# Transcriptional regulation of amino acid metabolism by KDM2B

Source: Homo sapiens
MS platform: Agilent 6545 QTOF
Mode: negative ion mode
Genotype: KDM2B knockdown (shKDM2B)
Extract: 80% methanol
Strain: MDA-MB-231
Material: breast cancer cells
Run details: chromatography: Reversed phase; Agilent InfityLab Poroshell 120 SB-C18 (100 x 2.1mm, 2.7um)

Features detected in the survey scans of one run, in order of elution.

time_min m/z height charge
11.53 247.0281 1.1e5 -
11.53 271.1554 5.1e4 1
11.53 338.1615 3.5e4 1
11.54 300.0629 1.6e5 -
11.54 94.9935 1.4e5 -
11.54 336.0395 1.2e5 -
11.54 367.0198 9.4e4 -
11.54 244.9850 6.1e4 -
11.54 241.1445 6.0e4 -
11.54 346.0683 4.7e4 -
11.56 374.9904 5.9e4 -
11.57 383.0149 1.6e5 -
11.57 281.0027 1.1e5 -
11.57 207.0174 3.9e4 -
11.57 493.0133 3.6e4 -
11.58 259.1184 5.8e4 -
11.58 253.0102 5.2e4 -
11.58 515.0353 3.4e4 -
11.59 247.0000 1.1e5 -
11.59 489.1987 4.8e4 1
11.61 187.1330 8.7e4 -
11.62 173.0446 8.7e4 -
11.62 483.1692 5.3e4 1
11.62 229.0087 4.2e4 -
11.65 368.9998 1.7e5 -
11.65 367.0646 1.4e5 1
11.65 189.0352 7.5e4 -
11.66 417.0001 1.0e5 -
11.66 408.9924 6.0e4 -
11.67 324.9931 1.0e5 -
11.67 461.0445 4.6e4 -
11.68 321.0571 1.0e5 -
11.68 245.1395 6.0e4 -
11.69 231.1600 4.9e4 -
11.69 374.0137 4.8e4 -
11.69 206.0495 4.4e4 -
11.70 343.0199 9.8e4 -
11.70 313.0120 7.1e4 -
11.70 1034.5528 4.3e4 2
11.70 272.1866 3.5e4 -
11.70 411.0467 6.5e4 -
11.71 206.0166 5.0e4 -
11.73 469.0129 4.5e4 -
11.73 385.1872 4.1e4 -
11.74 268.9852 9.4e4 -
11.75 501.0196 5.1e4 -
11.76 209.0944 1.2e5 -
11.78 289.1654 8.6e4 -
11.78 729.5769 5.1e4 1
11.79 310.9956 5.7e4 -
11.80 228.9897 4.1e4 -
11.81 215.1282 2.1e5 -
11.81 329.0043 1.4e5 -
11.82 188.9508 1.6e5 -
11.83 96.9587 3.6e5 -
11.83 259.1550 1.0e5 1
11.83 292.9868 6.8e4 -
11.84 461.0445 5.2e4 -
11.86 253.1078 1.4e5 1
11.88 511.0236 4.0e4 -
11.88 296.9976 3.2e5 1
11.88 264.1374 9.0e4 -
11.88 271.1555 4.9e4 1
11.89 403.1977 9.5e4 1
11.89 296.1475 9.2e4 -
11.89 461.0070 5.8e4 -
11.89 214.9929 4.9e4 -
11.90 371.0148 1.4e5 -
11.90 283.0007 1.2e5 -
11.90 411.0467 6.9e4 1
11.90 193.0299 5.5e4 -
11.90 273.1710 3.9e4 1
11.91 397.0299 1.1e5 -
11.91 421.1868 5.6e4 1
11.91 213.1126 3.4e4 -
11.92 347.0133 8.0e4 -
11.92 450.1705 4.2e4 1
11.92 515.0354 3.6e4 -
11.94 372.2295 3.4e5 1
11.94 358.9956 3.1e5 -
11.94 287.0122 1.2e5 -
11.94 365.0236 1.1e5 -
11.94 317.0229 8.3e4 -
11.94 408.2064 7.5e4 1
11.94 388.0298 3.8e4 -
11.95 334.1411 2.9e5 1
11.95 587.7626 1.2e5 2
11.95 268.9853 7.3e4 -
11.95 489.0385 4.2e4 -
11.95 543.0294 3.4e4 -
11.96 361.0104 1.7e5 1
11.96 278.9875 1.1e5 -
11.96 403.0211 9.9e4 1
11.96 466.9982 5.9e4 -
11.96 414.1514 4.9e4 -
11.96 473.0264 4.9e4 -
11.97 258.1713 8.8e4 -
11.98 417.0001 1.0e5 -
11.98 259.1551 9.7e4 1
11.98 229.0088 3.9e4 -
